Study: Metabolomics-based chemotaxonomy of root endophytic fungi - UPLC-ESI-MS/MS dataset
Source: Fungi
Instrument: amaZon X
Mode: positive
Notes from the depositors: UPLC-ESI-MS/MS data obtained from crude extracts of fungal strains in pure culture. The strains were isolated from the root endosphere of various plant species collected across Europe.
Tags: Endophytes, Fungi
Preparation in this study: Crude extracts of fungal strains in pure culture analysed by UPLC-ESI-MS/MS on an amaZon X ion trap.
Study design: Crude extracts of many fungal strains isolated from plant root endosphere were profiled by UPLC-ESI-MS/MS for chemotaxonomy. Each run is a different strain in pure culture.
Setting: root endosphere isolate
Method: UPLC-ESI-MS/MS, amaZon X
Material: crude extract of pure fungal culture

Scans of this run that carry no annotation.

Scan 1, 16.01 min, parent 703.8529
[285.0911, 10]
[389.1465, 100]
[390.1757, 17]
[419.1206, 58]
[420.1563, 22]
[569.4017, 67]
[570.2715, 17]
[577.2611, 22]
[673.3707, 8]
[674.4100, 12]
[685.4646, 22]
[686.0390, 8]
[686.4578, 14]
[701.4156, 8]

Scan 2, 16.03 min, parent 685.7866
[196.1125, 4]
[214.1138, 4]
[526.0884, 6]
[531.3262, 4]
[601.3093, 4]
[640.2891, 100]
[641.2924, 40]
[642.3141, 8]
[665.4794, 4]
[668.2837, 4]
[679.5278, 4]
[680.3856, 7]
[681.4431, 6]
[683.4313, 31]

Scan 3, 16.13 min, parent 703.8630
[350.1902, 63]
[368.1598, 20]
[389.0986, 56]
[419.1764, 45]
[420.1969, 16]
[477.2497, 13]
[569.3607, 100]
[570.3726, 30]
[577.2638, 72]
[578.2815, 27]
[657.3063, 16]
[685.4274, 39]
[686.3703, 25]
[701.5432, 38]

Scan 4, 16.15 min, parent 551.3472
[270.9313, 10]
[296.2711, 10]
[367.1665, 13]
[385.1894, 13]
[431.2406, 10]
[463.3610, 31]
[464.3277, 12]
[465.2502, 9]
[485.2242, 28]
[510.8748, 11]
[513.1970, 21]
[531.1454, 35]
[532.1053, 12]
[549.4994, 100]

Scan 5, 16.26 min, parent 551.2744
[313.2270, 11]
[385.1700, 20]
[463.4068, 38]
[464.4706, 17]
[485.2383, 41]
[486.2635, 16]
[504.3815, 13]
[513.2233, 17]
[531.2438, 23]
[532.2834, 22]
[533.2225, 12]
[534.5009, 17]
[535.2668, 11]
[549.4724, 100]

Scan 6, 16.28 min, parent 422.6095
[134.1355, 50]
[148.1466, 17]
[195.0923, 22]
[196.1263, 7]
[260.2928, 11]
[274.2358, 10]
[296.2133, 21]
[297.2443, 8]
[322.2411, 8]
[336.2585, 100]
[337.2819, 44]
[338.3183, 12]
[350.2701, 14]
[377.2547, 12]

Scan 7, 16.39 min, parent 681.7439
[243.0121, 13]
[251.0804, 13]
[259.1390, 12]
[543.3162, 40]
[544.3295, 12]
[545.3951, 25]
[546.0352, 12]
[547.3416, 11]
[561.2977, 100]
[562.2495, 11]
[563.2943, 8]
[663.3419, 49]
[664.3597, 23]
[679.4639, 19]

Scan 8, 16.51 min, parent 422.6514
[134.1364, 31]
[135.1078, 3]
[148.1193, 12]
[296.1602, 9]
[322.2828, 10]
[336.2734, 100]
[337.2454, 44]
[338.2780, 6]
[350.2923, 10]
[351.2706, 9]

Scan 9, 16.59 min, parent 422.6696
[134.1391, 20]
[135.1271, 3]
[148.1350, 16]
[296.2330, 5]
[322.2129, 6]
[336.2502, 100]
[337.2471, 42]
[338.1956, 5]
[350.2879, 13]
[351.2702, 9]

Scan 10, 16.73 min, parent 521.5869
[165.0525, 8]
[167.0722, 6]
[177.0475, 5]
[191.0401, 4]
[201.1210, 11]
[245.0416, 7]
[337.2476, 11]
[367.1815, 100]
[368.2250, 27]
[385.2252, 30]
[386.2473, 7]
[475.3005, 4]
[503.2355, 36]
[504.1667, 10]

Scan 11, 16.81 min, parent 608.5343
[325.2646, 6]
[327.1283, 7]
[355.0233, 7]
[460.2009, 8]
[496.1973, 12]
[551.2983, 17]
[552.3252, 7]
[563.5261, 7]
[565.9911, 7]
[590.3168, 7]
[591.5547, 13]
[603.4672, 12]
[605.4280, 65]
[606.3938, 100]

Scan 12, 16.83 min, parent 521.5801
[165.0415, 6]
[167.0275, 4]
[191.0824, 4]
[201.1569, 14]
[337.1743, 6]
[367.1935, 100]
[368.2018, 26]
[369.1812, 6]
[379.2082, 4]
[385.2130, 18]
[386.1850, 6]
[503.2246, 35]
[504.2469, 8]

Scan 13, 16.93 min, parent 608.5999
[311.1467, 41]
[355.0573, 88]
[368.2721, 47]
[383.2717, 51]
[448.2404, 59]
[495.2297, 93]
[547.3915, 83]
[551.2184, 48]
[563.5823, 52]
[567.0220, 48]
[572.5035, 48]
[589.0325, 59]
[591.4998, 43]
[592.4442, 100]

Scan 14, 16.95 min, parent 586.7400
[474.2811, 45]
[475.2954, 20]
[476.2448, 3]
[530.3368, 100]
[531.3032, 28]

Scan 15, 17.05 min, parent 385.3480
[145.1392, 27]
[159.1490, 5]
[165.0677, 9]
[167.0526, 20]
[177.0009, 5]
[191.1549, 5]
[201.1257, 26]
[202.1113, 3]
[203.1202, 4]
[215.1877, 3]
[367.1852, 100]
[368.2006, 28]

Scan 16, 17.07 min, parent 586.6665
[371.2175, 4]
[372.1782, 6]
[393.1233, 8]
[474.3084, 45]
[475.2567, 18]
[530.3246, 100]
[531.2872, 33]
[541.1436, 3]
[567.4862, 3]

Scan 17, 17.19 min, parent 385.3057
[131.1458, 5]
[145.1088, 25]
[146.1222, 4]
[165.0686, 5]
[167.0804, 13]
[177.0434, 5]
[191.1835, 4]
[201.1260, 25]
[202.1116, 3]
[203.1719, 3]
[217.0726, 3]
[325.1795, 3]
[367.2043, 100]
[368.2014, 22]

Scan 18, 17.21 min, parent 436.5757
[134.0914, 25]
[148.1157, 19]
[195.0329, 17]
[196.0797, 7]
[239.0968, 14]
[322.1865, 9]
[336.2717, 62]
[337.2501, 22]
[350.2836, 100]
[351.2692, 40]
[364.2682, 11]
[390.8048, 7]
[391.2195, 24]
[419.3708, 7]

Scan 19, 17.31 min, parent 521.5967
[165.0467, 5]
[201.1371, 6]
[203.1425, 5]
[315.1388, 5]
[337.1527, 7]
[367.1840, 100]
[368.1799, 34]
[369.2504, 7]
[379.2403, 5]
[385.1815, 27]
[386.1973, 8]
[475.4290, 5]
[503.1883, 33]
[504.2142, 10]

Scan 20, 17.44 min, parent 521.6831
[177.0796, 7]
[189.0260, 4]
[191.0554, 4]
[201.1544, 10]
[311.1042, 4]
[337.1807, 8]
[338.2758, 4]
[367.1857, 100]
[368.1788, 27]
[385.2621, 26]
[386.1375, 8]
[475.2344, 5]
[503.2263, 29]
[504.2115, 13]

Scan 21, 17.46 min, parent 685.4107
[355.0172, 7]
[355.9963, 4]
[429.0310, 38]
[430.0361, 25]
[430.9921, 8]
[607.5735, 10]
[608.4609, 7]
[640.2972, 19]
[641.3233, 11]
[648.5522, 11]
[666.6243, 100]
[667.6238, 39]
[668.5237, 11]
[683.4545, 11]

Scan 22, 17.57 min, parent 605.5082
[265.3010, 45]
[433.3542, 30]
[495.1531, 25]
[544.1772, 43]
[562.7892, 28]
[564.2609, 34]
[583.1730, 25]
[584.2284, 27]
[586.0631, 42]
[586.4808, 52]
[588.1902, 25]
[589.0486, 44]
[595.2044, 37]
[603.3486, 100]

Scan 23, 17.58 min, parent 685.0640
[268.9940, 4]
[355.0355, 6]
[429.0340, 36]
[430.0619, 13]
[431.0590, 8]
[607.5062, 3]
[640.3019, 8]
[641.2767, 4]
[648.5698, 5]
[666.6269, 100]
[667.5862, 45]
[668.5836, 17]

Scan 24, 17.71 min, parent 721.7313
[397.2675, 100]
[398.2429, 15]
[399.3063, 6]
[578.4185, 7]
[646.8466, 4]
[676.2518, 4]
[678.5560, 14]
[686.4803, 8]
[687.5997, 4]
[694.5787, 4]
[702.0632, 4]
[704.5599, 27]
[705.5218, 5]
[719.3440, 6]

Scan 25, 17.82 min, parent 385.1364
[131.1096, 4]
[145.1487, 24]
[159.1151, 6]
[165.0740, 7]
[167.0854, 12]
[177.0779, 7]
[191.1896, 6]
[201.1901, 29]
[202.2200, 5]
[215.2013, 3]
[284.0690, 4]
[325.0924, 3]
[367.2012, 100]
[368.1870, 25]

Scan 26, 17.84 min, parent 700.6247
[282.2372, 4]
[429.3001, 6]
[646.5659, 4]
[664.5831, 17]
[665.5970, 8]
[682.6193, 100]
[683.5997, 47]

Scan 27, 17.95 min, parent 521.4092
[153.0537, 4]
[165.0686, 8]
[177.0365, 7]
[179.0054, 4]
[201.1883, 11]
[203.0383, 6]
[245.0567, 5]
[337.2240, 6]
[367.1929, 100]
[368.1829, 25]
[385.2038, 24]
[386.1794, 5]
[503.2278, 32]
[504.2061, 12]

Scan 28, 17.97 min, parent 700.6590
[282.2715, 4]
[429.3143, 4]
[646.5826, 4]
[664.6068, 14]
[665.6233, 9]
[682.6309, 100]
[683.5701, 47]

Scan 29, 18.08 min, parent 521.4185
[165.0401, 7]
[175.1702, 5]
[177.0388, 6]
[201.1026, 9]
[213.1073, 4]
[337.2215, 7]
[339.2012, 5]
[367.2082, 100]
[368.2441, 29]
[369.1614, 5]
[385.1894, 27]
[386.1901, 9]
[503.2380, 35]
[504.2860, 16]

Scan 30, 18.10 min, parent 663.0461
[336.2020, 38]
[495.2806, 15]
[549.2911, 47]
[550.3086, 23]
[551.2886, 82]
[552.3231, 18]
[607.3632, 100]
[608.3438, 27]
[640.1678, 16]
[641.9614, 33]
[642.3660, 20]
[644.2773, 23]
[645.0517, 16]
[645.4336, 16]
